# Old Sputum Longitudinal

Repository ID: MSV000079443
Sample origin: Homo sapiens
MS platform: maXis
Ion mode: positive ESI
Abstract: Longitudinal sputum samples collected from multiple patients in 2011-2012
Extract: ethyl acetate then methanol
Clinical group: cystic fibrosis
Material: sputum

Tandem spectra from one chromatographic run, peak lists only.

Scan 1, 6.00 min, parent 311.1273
106.070 ... 44.4 / 118.992 ... 40.0 / 138.010 ... 42.2 / 138.994 ... 37.8 / 142.932 ... 100.0 /
144.115 ... 25.2 / 161.087 ... 29.6 / 163.195 ... 20.0 / 164.979 ... 30.4 / 178.078 ... 31.9 /
179.966 ... 25.9 / 181.096 ... 47.4 / 203.104 ... 37.8 / 206.906 ... 38.5 / 208.116 ... 20.0 /
216.090 ... 43.0 / 240.256 ... 28.1 / 296.280 ... 34.8 / 309.146 ... 37.0

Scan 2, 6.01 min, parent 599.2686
119.081 ... 6.2 / 142.930 ... 19.0 / 142.947 ... 6.1 / 144.921 ... 5.2 / 155.004 ... 5.7 /
158.121 ... 5.6 / 184.197 ... 4.8 / 188.089 ... 8.4 / 195.876 ... 5.2 / 207.780 ... 6.0 /
263.085 ... 7.4 / 276.059 ... 5.9 / 276.873 ... 3.9 / 297.947 ... 3.6 / 301.083 ... 5.6 /
304.855 ... 5.4 / 309.888 ... 4.7 / 309.951 ... 5.0 / 310.252 ... 4.1 / 311.124 ... 100.0 /
311.687 ... 5.2 / 312.126 ... 28.1 / 313.117 ... 3.6 / 313.124 ... 4.0 / 314.130 ... 5.0 /
329.133 ... 4.8 / 330.133 ... 4.5 / 339.276 ... 5.3 / 341.118 ... 3.6 / 341.304 ... 7.3 /
342.317 ... 5.0 / 360.112 ... 4.2 / 467.015 ... 6.0 / 596.388 ... 5.4 / 596.532 ... 4.9 /
597.393 ... 5.2

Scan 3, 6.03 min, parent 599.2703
98.979 ... 6.4 / 124.977 ... 4.8 / 142.934 ... 7.0 / 161.075 ... 6.1 / 220.029 ... 5.3 /
231.015 ... 6.5 / 240.928 ... 5.5 / 256.805 ... 8.0 / 264.763 ... 5.5 / 268.248 ... 7.5 /
289.213 ... 5.3 / 294.249 ... 5.3 / 297.092 ... 7.0 / 309.125 ... 5.1 / 311.122 ... 100.0 /
311.181 ... 7.9 / 312.127 ... 27.1 / 313.115 ... 17.9 / 313.150 ... 6.9 / 322.024 ... 5.8 /
330.856 ... 6.5 / 340.651 ... 5.5 / 341.308 ... 13.0 / 342.158 ... 6.8 / 342.315 ... 7.0 /
352.331 ... 5.4 / 371.761 ... 8.1 / 429.126 ... 6.1 / 430.330 ... 4.9 / 431.069 ... 5.1 /
563.470 ... 5.0 / 590.851 ... 5.9 / 595.362 ... 5.6 / 596.386 ... 11.3 / 597.298 ... 4.5 /
597.375 ... 4.9

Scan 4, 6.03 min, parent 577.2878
121.056 ... 10.5 / 142.932 ... 20.0 / 159.845 ... 7.5 / 163.076 ... 7.0 / 172.134 ... 7.7 /
177.081 ... 8.1 / 200.084 ... 5.1 / 211.054 ... 7.2 / 250.191 ... 12.3 / 251.129 ... 6.8 /
257.258 ... 10.9 / 267.043 ... 5.4 / 276.969 ... 10.7 / 286.304 ... 8.6 / 290.857 ... 7.7 /
310.787 ... 12.1 / 311.123 ... 100.0 / 311.322 ... 5.4 / 312.135 ... 20.5 / 313.139 ... 7.5 /
319.900 ... 8.6 / 323.121 ... 7.7 / 329.134 ... 16.1 / 333.896 ... 6.0 / 353.161 ... 5.8 /
362.278 ... 5.3 / 362.824 ... 6.0 / 373.774 ... 8.9 / 400.240 ... 9.5 / 432.069 ... 7.0 /
441.161 ... 5.4 / 448.222 ... 13.2 / 479.045 ... 7.0 / 507.278 ... 11.8 / 517.057 ... 8.6 /
561.423 ... 10.0

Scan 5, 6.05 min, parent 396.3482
113.956 ... 31.1 / 115.996 ... 26.2 / 119.076 ... 41.0 / 126.978 ... 41.0 / 129.941 ... 41.0 /
130.993 ... 46.7 / 133.062 ... 51.6 / 142.933 ... 24.6 / 163.032 ... 31.1 / 163.093 ... 32.8 /
195.952 ... 21.3 / 211.100 ... 32.8 / 225.114 ... 31.1 / 228.960 ... 34.4 / 229.156 ... 32.0 /
231.124 ... 34.4 / 232.111 ... 35.2 / 232.884 ... 27.0 / 248.981 ... 15.6 / 257.108 ... 22.9 /
259.128 ... 30.3 / 261.072 ... 33.6 / 265.122 ... 33.6 / 295.079 ... 32.0 / 295.155 ... 32.0 /
296.801 ... 31.1 / 304.896 ... 26.2 / 313.126 ... 27.0 / 338.337 ... 100.0 / 339.331 ... 13.1 /
341.225 ... 10.7 / 379.313 ... 68.8 / 380.198 ... 22.9 / 381.324 ... 30.3 / 382.362 ... 36.1 /
394.371 ... 39.3

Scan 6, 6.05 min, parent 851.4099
140.996 ... 10.2 / 226.939 ... 6.7 / 243.148 ... 10.6 / 252.898 ... 8.9 / 311.126 ... 5.7 /
337.826 ... 6.2 / 352.339 ... 7.3 / 354.310 ... 5.7 / 394.663 ... 5.9 / 396.341 ... 16.1 /
429.167 ... 6.7 / 437.109 ... 6.8 / 437.193 ... 100.0 / 438.194 ... 30.2 / 438.299 ... 6.3 /
439.205 ... 12.8 / 440.192 ... 8.1 / 440.364 ... 10.6 / 442.382 ... 5.9 / 465.040 ... 5.5 /
474.969 ... 6.0 / 480.204 ... 5.9 / 491.293 ... 6.5 / 520.061 ... 7.5 / 544.195 ... 6.5 /
564.005 ... 6.8 / 583.250 ... 8.3 / 597.272 ... 5.7 / 600.251 ... 7.0 / 613.085 ... 8.8 /
622.237 ... 5.7 / 653.102 ... 5.7 / 688.086 ... 6.3 / 736.969 ... 7.0 / 807.984 ... 15.4 /
829.386 ... 7.0

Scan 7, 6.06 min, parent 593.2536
133.081 ... 26.9 / 142.938 ... 23.1 / 233.185 ... 29.1 / 251.104 ... 29.1 / 253.193 ... 30.8 /
256.864 ... 21.4 / 256.920 ... 25.8 / 260.860 ... 41.7 / 274.879 ... 26.9 / 276.870 ... 22.5 /
291.220 ... 21.4 / 294.893 ... 31.3 / 301.053 ... 21.4 / 306.103 ... 21.4 / 310.989 ... 26.4 /
311.122 ... 100.0 / 311.772 ... 25.3 / 312.126 ... 48.3 / 313.126 ... 36.3 / 320.894 ... 24.7 /
323.121 ... 23.6 / 324.199 ... 24.2 / 385.914 ... 26.9 / 419.178 ... 24.2 / 437.196 ... 25.8 /
439.237 ... 26.4 / 443.070 ... 31.9 / 445.057 ... 30.2 / 461.093 ... 25.8 / 475.233 ... 23.6 /
479.032 ... 24.7 / 488.176 ... 25.8 / 509.737 ... 24.7 / 567.326 ... 37.4 / 578.192 ... 30.2 /
590.382 ... 25.3

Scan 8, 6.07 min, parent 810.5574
191.127 ... 8.2 / 262.141 ... 14.0 / 263.124 ... 13.0 / 270.174 ... 10.1 / 284.855 ... 14.3 /
310.123 ... 10.3 / 350.672 ... 8.7 / 375.368 ... 14.6 / 379.105 ... 11.1 / 392.197 ... 10.1 /
396.341 ... 100.0 / 396.892 ... 9.3 / 396.927 ... 14.3 / 397.050 ... 9.5 / 397.353 ... 26.2 /
397.693 ... 6.9 / 398.352 ... 9.5 / 412.205 ... 10.3 / 418.868 ... 12.4 / 424.113 ... 14.0 /
437.187 ... 27.2 / 438.197 ... 10.8 / 439.825 ... 7.7 / 440.370 ... 9.8 / 453.181 ... 8.5 /
457.316 ... 18.0 / 467.356 ... 7.7 / 518.319 ... 12.4 / 537.099 ... 7.4 / 548.316 ... 9.5 /
573.699 ... 11.9 / 629.544 ... 10.8 / 634.020 ... 14.0 / 686.470 ... 14.8 / 748.257 ... 12.4 /
807.457 ... 13.2

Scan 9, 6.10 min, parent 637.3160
96.034 ... 27.8 / 175.863 ... 34.6 / 184.078 ... 14.6 / 218.127 ... 23.9 / 224.965 ... 18.1 /
291.233 ... 25.4 / 293.959 ... 10.7 / 311.122 ... 21.0 / 320.951 ... 19.0 / 325.888 ... 19.0 /
328.216 ... 22.4 / 333.852 ... 20.5 / 340.218 ... 18.1 / 348.202 ... 10.7 / 365.862 ... 18.1 /
380.113 ... 13.7 / 395.272 ... 21.5 / 400.228 ... 21.9 / 426.049 ... 17.6 / 443.056 ... 21.5 /
443.140 ... 16.6 / 446.917 ... 26.8 / 463.878 ... 18.5 / 525.180 ... 14.6 / 526.186 ... 12.7 /
550.302 ... 19.5 / 556.156 ... 12.7 / 570.363 ... 10.2 / 580.490 ... 11.7 / 580.687 ... 9.3 /
581.244 ... 100.0 / 582.257 ... 49.3 / 582.769 ... 12.2 / 583.245 ... 19.5 / 584.995 ... 13.2 /
619.892 ... 18.5

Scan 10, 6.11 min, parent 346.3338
113.058 ... 16.5 / 118.080 ... 10.3 / 122.080 ... 14.2 / 136.918 ... 12.0 / 140.923 ... 14.0 /
146.107 ... 11.5 / 165.887 ... 14.2 / 210.167 ... 13.1 / 226.052 ... 12.3 / 242.881 ... 9.2 /
254.162 ... 14.8 / 266.296 ... 13.4 / 284.291 ... 15.4 / 285.066 ... 17.0 / 298.307 ... 100.0 /
299.310 ... 52.8 / 300.987 ... 3.9 / 305.974 ... 10.3 / 308.373 ... 10.9 / 310.329 ... 10.6 /
326.337 ... 16.8 / 328.308 ... 14.5 / 329.186 ... 9.2 / 329.305 ... 10.1 / 330.339 ... 10.9 /
344.326 ... 18.7

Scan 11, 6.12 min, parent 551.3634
107.959 ... 46.7 / 112.083 ... 46.7 / 115.949 ... 100.0 / 123.010 ... 43.8 / 151.803 ... 40.0 /
155.064 ... 61.0 / 184.071 ... 51.4 / 207.990 ... 52.4 / 215.012 ... 54.3 / 279.192 ... 47.6 /
281.944 ... 59.0 / 282.904 ... 39.1 / 288.855 ... 46.7 / 304.959 ... 33.3 / 313.171 ... 35.2 /
359.165 ... 70.5 / 369.941 ... 56.2 / 376.158 ... 37.2 / 378.833 ... 41.9 / 382.109 ... 33.3 /
430.858 ... 40.0 / 435.135 ... 38.1 / 441.186 ... 35.2 / 442.968 ... 41.0 / 444.380 ... 34.3 /
444.456 ... 35.2 / 446.324 ... 30.5 / 471.091 ... 52.4 / 503.351 ... 48.6 / 507.242 ... 44.8 /
511.070 ... 49.5 / 522.314 ... 41.9 / 527.099 ... 37.2 / 548.492 ... 46.7 / 549.093 ... 40.0 /
549.466 ... 36.2

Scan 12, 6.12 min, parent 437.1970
115.040 ... 28.3 / 115.070 ... 36.8 / 124.930 ... 27.0 / 134.085 ... 28.3 / 146.969 ... 34.2 /
205.915 ... 14.5 / 221.046 ... 25.0 / 231.974 ... 34.2 / 246.938 ... 30.3 / 253.937 ... 37.5 /
266.280 ... 100.0 / 267.288 ... 37.5 / 268.985 ... 21.1 / 275.174 ... 30.3 / 284.288 ... 37.5 /
285.288 ... 25.0 / 294.297 ... 17.8 / 321.211 ... 38.2 / 323.218 ... 22.4 / 331.207 ... 25.0 /
338.119 ... 35.5 / 352.937 ... 23.7 / 364.254 ... 17.8 / 364.280 ... 21.7 / 365.052 ... 19.7 /
365.268 ... 24.3 / 373.132 ... 25.7 / 375.399 ... 27.6 / 379.143 ... 39.5 / 395.204 ... 21.1 /
397.300 ... 29.0 / 400.124 ... 18.4 / 433.257 ... 17.1 / 434.276 ... 25.0 / 435.027 ... 35.5 /
435.172 ... 24.3
